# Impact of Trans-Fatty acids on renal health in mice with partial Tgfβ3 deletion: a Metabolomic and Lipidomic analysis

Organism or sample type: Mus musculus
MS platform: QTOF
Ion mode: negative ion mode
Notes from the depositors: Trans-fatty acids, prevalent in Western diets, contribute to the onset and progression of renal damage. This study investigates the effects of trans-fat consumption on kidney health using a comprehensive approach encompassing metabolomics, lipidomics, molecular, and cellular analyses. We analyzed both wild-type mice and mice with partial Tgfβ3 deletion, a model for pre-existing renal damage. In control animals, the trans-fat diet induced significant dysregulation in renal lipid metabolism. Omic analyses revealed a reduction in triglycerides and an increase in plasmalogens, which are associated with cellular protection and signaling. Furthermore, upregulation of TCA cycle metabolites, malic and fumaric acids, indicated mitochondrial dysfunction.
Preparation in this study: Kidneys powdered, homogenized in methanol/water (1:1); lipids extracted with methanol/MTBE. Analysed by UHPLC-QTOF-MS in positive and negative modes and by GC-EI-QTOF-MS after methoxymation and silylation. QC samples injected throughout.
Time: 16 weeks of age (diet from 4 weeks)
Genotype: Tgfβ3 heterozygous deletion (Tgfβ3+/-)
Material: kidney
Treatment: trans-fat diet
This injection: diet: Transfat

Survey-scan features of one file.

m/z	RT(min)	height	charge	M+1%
218.986	33.61	4.4e3	-	-
550.973	33.61	3.8e3	-	-
744.953	33.63	5.2e4	-	-
680.958	33.63	4.8e4	1	14
325.185	33.63	4.1e4	1	19
293.179	33.63	7.9e3	1	16
731.957	33.63	4.8e3	-	-
700.962	33.63	4.6e3	-	-
180.917	33.63	4.3e3	-	-
373.954	33.65	1.5e4	1	24
91.912	33.65	1.0e4	-	-
339.200	33.65	8.3e3	1	26
254.937	33.65	7.6e3	-	-
299.935	33.65	7.2e3	1	17
838.939	33.65	6.8e3	-	-
225.916	33.65	4.0e3	-	-
426.968	33.65	4.0e3	-	-
256.935	33.65	3.4e3	1	30
132.868	33.66	4.3e3	-	-
93.909	33.68	4.5e3	-	-
638.953	33.76	1.6e4	1	15
588.956	33.76	1.4e4	1	17
538.959	33.76	1.3e4	1	13
136.984	33.78	3.0e4	1	4
206.973	33.78	2.0e4	-	-
162.983	33.78	1.7e4	1	5
688.950	33.78	1.5e4	1	17
166.995	33.78	3.8e3	-	-
226.998	33.80	1.3e4	-	-
738.946	33.80	1.3e4	1	16
92.994	33.80	1.2e4	-	-
488.963	33.80	1.1e4	1	13
192.993	33.80	9.0e3	1	7
438.966	33.80	8.2e3	1	11
118.993	33.80	8.1e3	-	-
149.004	33.80	6.6e3	-	-
388.969	33.80	4.7e3	1	17
206.989	33.81	1.2e4	1	10
134.988	33.85	1.2e4	-	-
178.978	33.85	1.1e4	-	-
788.943	33.85	8.5e3	1	18
217.861	33.85	3.4e3	-	-
180.973	33.86	2.9e4	1	5
252.997	33.86	1.3e4	1	11
90.998	33.88	4.3e3	-	-
235.944	33.90	9.5e3	-	-
108.989	33.91	4.0e3	-	-
146.955	33.93	3.3e3	-	-
352.858	33.95	4.9e3	-	-
147.965	33.96	5.1e3	-	-
191.954	33.96	4.3e3	-	-
236.953	33.98	5.8e3	-	-
155.989	34.00	6.0e3	-	-
888.936	34.45	4.3e3	-	-
248.081	34.50	4.0e3	-	-
644.959	34.73	4.2e3	1	18
694.956	35.23	4.6e3	-	-
121.029	39.85	4.6e3	-	-
213.056	39.88	7.0e3	1	13
